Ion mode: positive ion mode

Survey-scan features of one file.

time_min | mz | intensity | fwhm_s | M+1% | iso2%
15.41 | 244.894 | 2.2e1 | 11 | - | -
15.41 | 454.447 | 1.2e1 | 5 | - | -
15.41 | 679.707 | 1.0e1 | 7 | - | -
15.41 | 154.980 | 9.1e0 | 6 | - | -
15.42 | 496.496 | 2.7e1 | 11 | - | -
15.42 | 539.553 | 1.9e1 | 4 | - | -
15.42 | 286.915 | 1.8e1 | 6 | - | -
15.42 | 117.965 | 1.7e1 | 10 | - | -
15.42 | 527.557 | 1.6e1 | 5 | - | -
15.42 | 693.612 | 1.5e1 | 3 | - | -
15.42 | 137.974 | 1.5e1 | 6 | - | -
15.42 | 613.544 | 1.3e1 | 4 | - | -
15.42 | 596.616 | 3.1e1 | 3 | - | -
15.42 | 607.607 | 2.0e1 | 10 | - | -
15.42 | 600.577 | 1.9e1 | 4 | - | -
15.42 | 595.593 | 1.5e1 | 9 | - | -
15.42 | 273.179 | 1.1e1 | 3 | - | -
15.43 | 526.542 | 3.4e1 | 7 | - | -
15.43 | 553.564 | 2.8e1 | 5 | - | -
15.43 | 547.522 | 2.1e1 | 4 | - | -
15.43 | 928.263 | 1.2e1 | 4 | - | -
15.43 | 685.667 | 9.1e0 | 3 | - | -
15.44 | 592.600 | 3.3e1 | 4 | - | -
15.44 | 636.656 | 3.3e1 | 6 | - | -
15.44 | 582.611 | 2.8e1 | 6 | - | -
15.44 | 572.516 | 2.4e1 | 3 | - | -
15.44 | 112.970 | 7.1e0 | 7 | - | -
15.45 | 606.609 | 3.7e1 | 15 | - | -
15.45 | 574.543 | 2.8e1 | 3 | - | -
15.46 | 548.528 | 4.0e1 | 10 | - | -
15.46 | 522.509 | 4.0e1 | 11 | - | -
15.46 | 620.622 | 3.5e1 | 7 | - | -
15.46 | 525.523 | 1.5e1 | 4 | - | -
15.46 | 645.626 | 1.2e1 | 3 | - | -
15.46 | 539.207 | 5.1e0 | 4 | - | -
15.47 | 634.641 | 4.2e1 | 12 | - | -
15.47 | 646.634 | 3.2e1 | 5 | - | -
15.47 | 453.801 | 3.2e1 | 5 | - | -
15.47 | 567.587 | 3.1e1 | 6 | - | -
15.47 | 614.567 | 3.1e1 | 4 | - | -
15.47 | 165.996 | 3.0e1 | 12 | - | -
15.47 | 494.485 | 2.8e1 | 7 | - | -
15.47 | 569.594 | 1.5e1 | 3 | - | -
15.47 | 521.516 | 1.2e1 | 3 | - | -
15.47 | 101.971 | 1.1e1 | 4 | - | -
15.47 | 622.638 | 3.6e1 | 5 | - | -
15.47 | 506.479 | 1.9e1 | 6 | - | -
15.47 | 313.920 | 1.9e1 | 8 | - | -
15.47 | 617.594 | 1.7e1 | 6 | - | -
15.47 | 669.644 | 1.2e1 | 2 | - | -
15.48 | 648.655 | 3.1e1 | 9 | 51 | -
15.48 | 565.570 | 2.6e1 | 3 | - | -
15.48 | 520.504 | 2.6e1 | 4 | - | -
15.48 | 589.569 | 2.3e1 | 5 | - | -
15.48 | 593.597 | 2.2e1 | 9 | - | -
15.48 | 101.011 | 2.2e1 | 4 | - | -
15.48 | 117.968 | 1.7e1 | 5 | - | -
15.48 | 689.679 | 1.3e1 | 6 | - | -
15.48 | 704.712 | 1.3e1 | 6 | - | -
15.48 | 507.470 | 9.7e0 | 6 | - | -
15.48 | 156.995 | 9.1e0 | 5 | - | -
15.49 | 618.615 | 3.5e1 | 9 | - | -
15.49 | 560.526 | 2.8e1 | 4 | - | -
15.49 | 596.617 | 2.7e1 | 3 | - | -
15.49 | 110.025 | 2.5e1 | 5 | - | -
15.49 | 494.838 | 1.6e1 | 5 | - | -
15.49 | 456.469 | 9.1e0 | 4 | - | -
15.49 | 207.026 | 9.1e0 | 4 | - | -
15.49 | 124.098 | 7.1e0 | 4 | - | -
15.50 | 524.525 | 4.4e1 | 3 | - | -
15.50 | 613.581 | 1.5e1 | 4 | - | -
15.50 | 224.998 | 1.3e1 | 4 | - | -
15.50 | 100.092 | 1.0e1 | 5 | - | -
15.50 | 629.619 | 9.1e0 | 4 | - | -
15.50 | 274.906 | 7.1e0 | 5 | - | -
15.51 | 284.921 | 3.8e1 | 7 | - | -
15.51 | 574.549 | 3.2e1 | 4 | - | -
15.51 | 563.552 | 2.4e1 | 4 | - | -
15.51 | 656.622 | 2.0e1 | 4 | - | -
15.51 | 577.566 | 1.9e1 | 5 | - | -
15.52 | 510.510 | 3.8e1 | 5 | - | -
15.52 | 512.519 | 2.9e1 | 5 | - | -
15.52 | 530.502 | 1.1e1 | 5 | - | -
15.52 | 137.967 | 1.0e1 | 3 | - | -
15.53 | 568.591 | 3.8e1 | 8 | - | -
15.53 | 623.642 | 2.4e1 | 7 | - | -
15.53 | 182.197 | 1.5e1 | 7 | - | -
15.53 | 183.972 | 1.3e1 | 13 | - | -
15.53 | 124.971 | 1.2e1 | 7 | - | -
15.53 | 508.504 | 2.9e1 | 6 | - | -
15.53 | 632.620 | 2.8e1 | 7 | - | -
15.53 | 286.917 | 2.5e1 | 6 | - | -
15.53 | 532.507 | 2.1e1 | 6 | - | -
15.53 | 535.510 | 1.6e1 | 5 | - | -
15.53 | 112.971 | 9.4e0 | 4 | - | -
15.54 | 594.621 | 3.9e1 | 3 | - | -
15.54 | 588.560 | 3.1e1 | 12 | - | -
15.54 | 141.964 | 3.1e1 | 3 | - | -
15.54 | 558.500 | 1.8e1 | 4 | - | -
15.54 | 273.180 | 1.3e1 | 7 | - | -
15.55 | 562.553 | 4.0e1 | 7 | - | -
15.55 | 652.673 | 2.9e1 | 4 | - | -
15.55 | 520.487 | 2.6e1 | 5 | - | -
15.55 | 523.517 | 2.1e1 | 6 | - | -
15.55 | 537.532 | 2.0e1 | 5 | - | -
15.55 | 617.620 | 1.6e1 | 3 | - | -
15.55 | 584.511 | 1.1e1 | 5 | - | -
15.55 | 391.288 | 9.1e0 | 5 | - | -
15.55 | 464.447 | 7.1e0 | 3 | - | -
15.56 | 245.889 | 4.3e1 | 5 | - | -
15.56 | 574.542 | 4.3e1 | 6 | 41 | -
15.56 | 608.627 | 4.0e1 | 13 | - | -
15.56 | 546.519 | 3.1e1 | 12 | - | -
15.56 | 646.635 | 2.9e1 | 5 | - | -
15.56 | 660.651 | 2.4e1 | 4 | - | -
15.56 | 688.695 | 1.8e1 | 5 | - | -
15.56 | 492.473 | 1.7e1 | 5 | - | -
15.56 | 734.756 | 1.3e1 | 5 | - | -
15.56 | 100.961 | 1.3e1 | 5 | - | -
15.56 | 499.522 | 1.0e1 | 3 | - | -
15.56 | 458.469 | 5.1e0 | 4 | - | -
15.57 | 582.598 | 3.6e1 | 5 | - | -
15.57 | 572.535 | 2.0e1 | 5 | - | -
15.57 | 101.971 | 1.5e1 | 6 | - | -
15.57 | 612.532 | 1.4e1 | 4 | - | -
15.57 | 691.711 | 1.3e1 | 5 | - | -
15.57 | 391.294 | 8.1e0 | 5 | - | -
15.58 | 630.609 | 3.1e1 | 5 | - | -
15.58 | 542.577 | 2.3e1 | 3 | - | -
15.58 | 656.601 | 1.6e1 | 4 | - | -
15.58 | 527.558 | 1.4e1 | 4 | - | -
15.58 | 629.589 | 1.3e1 | 3 | - | -
15.58 | 516.475 | 8.1e0 | 5 | - | -
15.58 | 102.014 | 5.1e0 | 3 | - | -
15.58 | 554.583 | 3.9e1 | 4 | - | -
15.58 | 636.651 | 2.9e1 | 4 | - | -
15.58 | 498.518 | 2.7e1 | 15 | - | -
15.58 | 588.549 | 2.2e1 | 3 | - | -
15.58 | 114.021 | 1.8e1 | 8 | - | -
15.59 | 548.528 | 4.0e1 | 4 | - | -
15.59 | 553.555 | 3.0e1 | 8 | - | -
15.59 | 539.546 | 2.6e1 | 11 | - | -
15.59 | 670.647 | 1.4e1 | 6 | - | -
15.59 | 507.468 | 1.1e1 | 4 | - | -
15.60 | 496.499 | 3.1e1 | 13 | - | -
15.60 | 662.662 | 2.8e1 | 10 | - | -
15.60 | 675.687 | 1.7e1 | 4 | - | -
15.60 | 645.635 | 1.4e1 | 5 | - | -
15.60 | 137.975 | 1.3e1 | 6 | - | -
15.60 | 696.702 | 1.2e1 | 6 | - | -
15.61 | 245.888 | 3.0e1 | 8 | - | -
15.61 | 635.633 | 2.4e1 | 9 | - | -
15.61 | 612.654 | 1.9e1 | 4 | - | -
15.61 | 138.987 | 1.6e1 | 3 | - | -
15.61 | 170.110 | 9.1e0 | 4 | - | -
15.62 | 582.605 | 4.4e1 | 15 | - | -
15.62 | 186.988 | 3.3e1 | 13 | - | -
15.62 | 632.636 | 3.2e1 | 3 | - | -
15.62 | 603.580 | 2.6e1 | 8 | - | -
15.62 | 102.133 | 2.5e1 | 26 | - | -
15.62 | 631.609 | 2.1e1 | 5 | - | -
15.62 | 595.614 | 2.0e1 | 7 | - | -
15.62 | 117.965 | 1.6e1 | 4 | - | -
15.62 | 657.603 | 1.6e1 | 5 | - | -
15.62 | 710.690 | 1.2e1 | 3 | - | -
15.62 | 585.637 | 1.1e1 | 4 | - | -
15.63 | 638.666 | 3.7e1 | 4 | - | -
15.63 | 522.520 | 3.3e1 | 5 | - | -
15.63 | 512.533 | 3.0e1 | 7 | - | -
15.63 | 676.687 | 2.6e1 | 3 | - | -
15.63 | 142.997 | 2.6e1 | 7 | - | -
15.63 | 546.510 | 2.3e1 | 4 | - | -
15.63 | 725.705 | 5.1e0 | 3 | - | -
15.64 | 596.617 | 3.9e1 | 5 | - | -
15.64 | 526.555 | 3.5e1 | 8 | - | -
15.64 | 574.551 | 3.0e1 | 7 | - | -
15.64 | 537.535 | 2.7e1 | 4 | - | -
15.64 | 577.562 | 2.5e1 | 6 | - | -
15.64 | 497.488 | 1.6e1 | 7 | - | -
15.64 | 136.031 | 1.2e1 | 5 | - | -
15.64 | 540.554 | 4.4e1 | 4 | - | -
15.64 | 568.589 | 4.3e1 | 4 | - | -
15.64 | 551.538 | 2.9e1 | 6 | - | -
15.64 | 391.289 | 1.3e1 | 6 | - | -
15.65 | 522.510 | 4.2e1 | 4 | - | -
15.65 | 582.595 | 3.8e1 | 4 | - | -
15.65 | 614.570 | 3.2e1 | 4 | - | -
15.65 | 593.600 | 3.1e1 | 6 | - | -
15.65 | 616.593 | 3.0e1 | 7 | - | -
15.65 | 482.476 | 2.4e1 | 4 | - | -
15.65 | 561.525 | 2.2e1 | 9 | - | -
15.65 | 645.619 | 1.8e1 | 3 | - | -
15.65 | 677.673 | 1.5e1 | 6 | - | -
15.66 | 588.574 | 3.1e1 | 2 | - | -
15.66 | 482.482 | 2.3e1 | 11 | - | -
15.66 | 532.496 | 2.2e1 | 5 | - | -
15.66 | 658.658 | 1.9e1 | 5 | - | -
15.66 | 623.635 | 1.9e1 | 7 | - | -
15.66 | 544.494 | 1.1e1 | 5 | - | -
15.66 | 640.191 | 6.1e0 | 4 | - | -
15.66 | 557.496 | 6.1e0 | 5 | - | -
15.67 | 652.690 | 3.0e1 | 8 | - | -
15.67 | 579.583 | 2.7e1 | 3 | - | -
15.67 | 684.649 | 2.0e1 | 5 | - | -
15.67 | 686.671 | 1.7e1 | 5 | - | -
15.67 | 708.756 | 9.1e0 | 4 | - | -
15.67 | 758.773 | 5.1e0 | 6 | - | -
15.68 | 620.622 | 3.4e1 | 5 | - | -
15.68 | 607.600 | 3.0e1 | 16 | - | -
15.68 | 644.613 | 2.9e1 | 4 | - | -
15.68 | 621.636 | 2.5e1 | 4 | - | -
15.68 | 589.558 | 2.3e1 | 5 | - | -
15.68 | 626.669 | 1.9e1 | 4 | - | -
15.68 | 514.548 | 1.8e1 | 8 | - | -
15.68 | 477.421 | 6.1e0 | 5 | - | -
15.69 | 588.564 | 3.2e1 | 4 | - | -
15.69 | 563.553 | 2.6e1 | 11 | - | -
15.69 | 617.605 | 2.0e1 | 6 | - | -
15.69 | 704.704 | 2.0e1 | 4 | - | -
15.69 | 542.569 | 1.9e1 | 9 | - | -
15.69 | 683.650 | 1.4e1 | 5 | - | -
15.69 | 185.995 | 1.3e1 | 6 | - | -
15.69 | 149.033 | 1.0e1 | 3 | - | -
15.69 | 215.135 | 1.0e1 | 4 | - | -
15.69 | 602.582 | 4.4e1 | 10 | - | -
15.69 | 634.647 | 4.3e1 | 10 | - | -
15.69 | 715.203 | 2.5e1 | 4 | - | -
15.69 | 101.018 | 2.0e1 | 6 | - | -
15.69 | 244.896 | 1.6e1 | 3 | - | -
15.70 | 103.961 | 2.2e1 | 20 | - | -
15.70 | 619.600 | 2.1e1 | 4 | - | -
15.70 | 927.260 | 1.7e1 | 6 | - | -
15.70 | 178.995 | 8.1e0 | 5 | - | -
15.71 | 100.961 | 1.5e1 | 5 | - | -
15.71 | 716.196 | 1.1e1 | 12 | - | -
15.71 | 613.546 | 9.1e0 | 4 | - | -
15.72 | 633.632 | 2.5e1 | 4 | - | -
15.72 | 842.566 | 2.2e1 | 5 | - | -
15.72 | 523.515 | 1.7e1 | 6 | - | -
15.72 | 156.999 | 7.2e0 | 7 | - | -
15.73 | 644.631 | 3.1e1 | 4 | - | -
15.73 | 605.593 | 2.6e1 | 10 | - | -
15.73 | 142.994 | 2.4e1 | 3 | - | -
15.73 | 627.613 | 1.7e1 | 4 | - | -
15.73 | 689.701 | 1.5e1 | 6 | - | -
15.73 | 675.672 | 1.4e1 | 5 | - | -
15.74 | 646.636 | 3.4e1 | 5 | - | -
15.74 | 551.553 | 3.1e1 | 4 | - | -
15.74 | 138.981 | 1.8e1 | 5 | - | -
15.74 | 244.889 | 1.2e1 | 2 | - | -
15.74 | 629.577 | 1.0e1 | 4 | - | -
15.74 | 466.444 | 8.1e0 | 4 | - | -
15.75 | 670.622 | 1.8e1 | 4 | - | -
15.75 | 547.508 | 1.1e1 | 5 | - | -
15.75 | 113.521 | 8.1e0 | 5 | - | -
15.75 | 548.524 | 3.9e1 | 6 | - | -
15.75 | 142.998 | 2.6e1 | 5 | - | -
15.75 | 391.294 | 1.1e1 | 6 | - | -
15.76 | 660.672 | 2.5e1 | 3 | - | -
15.76 | 619.613 | 2.0e1 | 4 | - | -
15.76 | 692.720 | 2.0e1 | 3 | - | -
15.76 | 533.495 | 1.3e1 | 3 | - | -
15.77 | 100.015 | 3.1e1 | 9 | - | -
15.77 | 680.715 | 1.9e1 | 6 | - | -
15.77 | 611.651 | 1.8e1 | 5 | - | -
15.77 | 241.894 | 1.4e1 | 4 | - | -
15.77 | 655.602 | 1.0e1 | 6 | - | -
15.77 | 557.602 | 1.0e1 | 5 | - | -
15.78 | 678.689 | 3.0e1 | 10 | - | -
15.78 | 553.572 | 2.7e1 | 2 | - | -
15.78 | 570.599 | 2.3e1 | 6 | - | -
15.78 | 506.483 | 2.0e1 | 7 | - | -
15.78 | 841.542 | 1.8e1 | 5 | - | -
15.78 | 584.623 | 1.7e1 | 6 | - | -
15.79 | 510.512 | 4.4e1 | 2 | - | -
15.79 | 286.920 | 2.2e1 | 7 | - | -
15.79 | 651.655 | 1.9e1 | 5 | - | -
15.79 | 559.500 | 1.8e1 | 4 | - | -
15.79 | 523.504 | 1.8e1 | 5 | - | -
15.79 | 744.761 | 1.2e1 | 4 | - | -
15.79 | 149.035 | 9.1e0 | 3 | - | -
15.79 | 112.120 | 6.7e0 | 4 | - | -
15.80 | 141.003 | 4.2e1 | 3 | - | -
15.80 | 579.583 | 3.4e1 | 5 | - | -
15.80 | 284.921 | 2.8e1 | 8 | - | -
15.80 | 718.708 | 1.7e1 | 3 | - | -
15.80 | 105.960 | 9.1e0 | 9 | - | -
15.80 | 125.977 | 9.1e0 | 4 | - | -
15.80 | 669.603 | 9.1e0 | 4 | - | -
15.80 | 724.678 | 8.6e0 | 4 | - | -
15.81 | 652.681 | 2.9e1 | 6 | - | -
15.81 | 600.569 | 2.7e1 | 13 | - | -
15.81 | 635.636 | 2.4e1 | 8 | - | -
15.81 | 354.203 | 1.1e1 | 5 | - | -
15.81 | 687.664 | 9.1e0 | 4 | - | -
15.81 | 715.694 | 9.1e0 | 6 | - | -
15.81 | 685.631 | 7.1e0 | 4 | - | -
15.82 | 596.625 | 3.8e1 | 4 | - | -
15.82 | 602.571 | 3.8e1 | 15 | - | -
15.82 | 614.566 | 3.0e1 | 4 | - | -
15.82 | 453.789 | 2.3e1 | 5 | - | -
15.82 | 484.501 | 1.7e1 | 5 | - | -
15.82 | 670.631 | 1.5e1 | 3 | - | -
15.82 | 102.100 | 1.3e1 | 5 | - | -
15.83 | 650.664 | 3.8e1 | 9 | - | -
15.83 | 522.516 | 3.6e1 | 12 | - | -
15.83 | 113.018 | 3.4e1 | 4 | - | -
15.83 | 664.680 | 3.3e1 | 12 | - | -
15.83 | 551.550 | 2.9e1 | 4 | - | -
15.83 | 644.623 | 2.2e1 | 4 | - | -
15.84 | 591.568 | 3.2e1 | 12 | - | -
15.84 | 614.583 | 3.0e1 | 5 | - | -
15.84 | 560.527 | 2.9e1 | 8 | - | -
15.84 | 672.648 | 2.6e1 | 6 | - | -
15.84 | 586.533 | 2.2e1 | 5 | - | -
15.84 | 611.673 | 1.6e1 | 2 | - | -
15.84 | 625.561 | 9.1e0 | 5 | - | -
15.85 | 141.000 | 4.3e1 | 3 | - | -
15.85 | 632.621 | 4.2e1 | 25 | - | -
15.85 | 186.990 | 2.6e1 | 4 | - | -
15.86 | 574.540 | 3.8e1 | 3 | - | -
15.86 | 648.664 | 3.8e1 | 7 | - | -
15.86 | 674.677 | 3.1e1 | 3 | - | -
15.86 | 555.578 | 2.5e1 | 5 | - | -
15.86 | 547.521 | 1.5e1 | 4 | - | -
15.86 | 530.476 | 1.3e1 | 4 | - | -
15.86 | 499.501 | 1.6e1 | 5 | - | -
15.86 | 557.605 | 1.3e1 | 3 | - | -
15.86 | 627.565 | 1.2e1 | 3 | - | -
15.86 | 478.439 | 1.0e1 | 6 | - | -
15.86 | 668.733 | 8.1e0 | 4 | - | -
15.87 | 512.540 | 3.6e1 | 4 | - | -
15.87 | 619.603 | 3.4e1 | 3 | - | -
15.87 | 704.708 | 2.6e1 | 6 | - | -
15.87 | 413.286 | 1.4e1 | 3 | - | -
15.87 | 117.961 | 1.0e1 | 5 | - | -
15.87 | 516.465 | 1.0e1 | 5 | - | -
15.87 | 499.519 | 1.0e1 | 6 | - | -
15.88 | 636.642 | 4.0e1 | 4 | - | -
15.88 | 556.592 | 2.7e1 | 10 | - | -
15.88 | 245.894 | 2.4e1 | 4 | - | -
15.88 | 542.580 | 2.3e1 | 9 | - | -
15.88 | 527.558 | 1.7e1 | 4 | - | -
15.88 | 136.027 | 1.4e1 | 8 | - | -
15.88 | 507.472 | 7.1e0 | 5 | - | -
15.88 | 236.178 | 6.1e0 | 4 | - | -
15.89 | 399.311 | 8.9e0 | 6 | - | -
15.90 | 593.599 | 3.2e1 | 12 | - | -
15.90 | 145.964 | 2.3e1 | 7 | - | -
15.90 | 597.509 | 4.9e0 | 4 | - | -
15.91 | 539.550 | 3.1e1 | 5 | - | -
15.91 | 567.585 | 3.0e1 | 4 | - | -
15.91 | 581.592 | 2.7e1 | 5 | - | -
15.91 | 506.481 | 2.4e1 | 14 | - | -
15.91 | 546.517 | 2.4e1 | 4 | - | -
15.91 | 656.614 | 1.9e1 | 4 | - | -
15.91 | 928.267 | 1.5e1 | 5 | - | -
15.91 | 140.969 | 1.4e1 | 9 | - | -
15.91 | 486.514 | 1.3e1 | 5 | - | -
15.91 | 526.537 | 4.0e1 | 10 | - | -
15.91 | 662.661 | 3.7e1 | 13 | - | -
15.91 | 572.524 | 2.1e1 | 6 | - | -
15.91 | 587.545 | 1.6e1 | 4 | - | -
15.92 | 536.532 | 4.4e1 | 6 | - | -
15.92 | 579.583 | 3.5e1 | 4 | - | -
15.92 | 110.023 | 2.2e1 | 29 | - | -
15.92 | 615.571 | 2.0e1 | 7 | - | -
15.92 | 182.200 | 1.9e1 | 9 | - | -
15.92 | 138.976 | 1.2e1 | 5 | - | -
15.92 | 113.970 | 1.2e1 | 8 | - | -
15.93 | 553.570 | 3.0e1 | 3 | - | -
15.93 | 539.542 | 2.6e1 | 9 | - | -
15.93 | 635.655 | 2.6e1 | 7 | - | -
15.93 | 716.229 | 1.7e1 | 5 | - | -
15.93 | 166.006 | 1.5e1 | 3 | - | -
15.94 | 582.607 | 4.4e1 | 4 | - | -
15.94 | 660.656 | 3.3e1 | 6 | - | -
15.94 | 644.625 | 3.1e1 | 10 | - | -
15.94 | 537.532 | 2.9e1 | 11 | - | -
15.94 | 663.659 | 2.4e1 | 9 | - | -
15.94 | 555.578 | 2.2e1 | 3 | - | -
15.94 | 514.541 | 1.7e1 | 5 | - | -
15.94 | 273.169 | 1.4e1 | 5 | - | -
15.94 | 101.969 | 8.1e0 | 6 | - | -
15.94 | 185.119 | 8.1e0 | 4 | - | -
15.95 | 548.534 | 3.9e1 | 12 | 54 | -
15.95 | 674.663 | 3.3e1 | 4 | - | -
15.95 | 245.887 | 2.2e1 | 9 | - | -
15.95 | 142.998 | 1.8e1 | 9 | - | -
15.95 | 706.741 | 1.7e1 | 7 | - | -
15.95 | 586.548 | 1.6e1 | 3 | - | -
15.95 | 585.625 | 1.2e1 | 3 | - | -
15.95 | 302.912 | 6.1e0 | 3 | - | -
15.96 | 551.537 | 2.4e1 | 6 | - | -
15.96 | 653.668 | 1.8e1 | 5 | - | -
15.96 | 683.629 | 1.0e1 | 5 | - | -
15.96 | 229.145 | 9.1e0 | 4 | - | -
15.97 | 512.529 | 3.9e1 | 12 | - | -
15.97 | 649.634 | 2.6e1 | 4 | - | -
15.97 | 494.483 | 2.6e1 | 3 | - | -
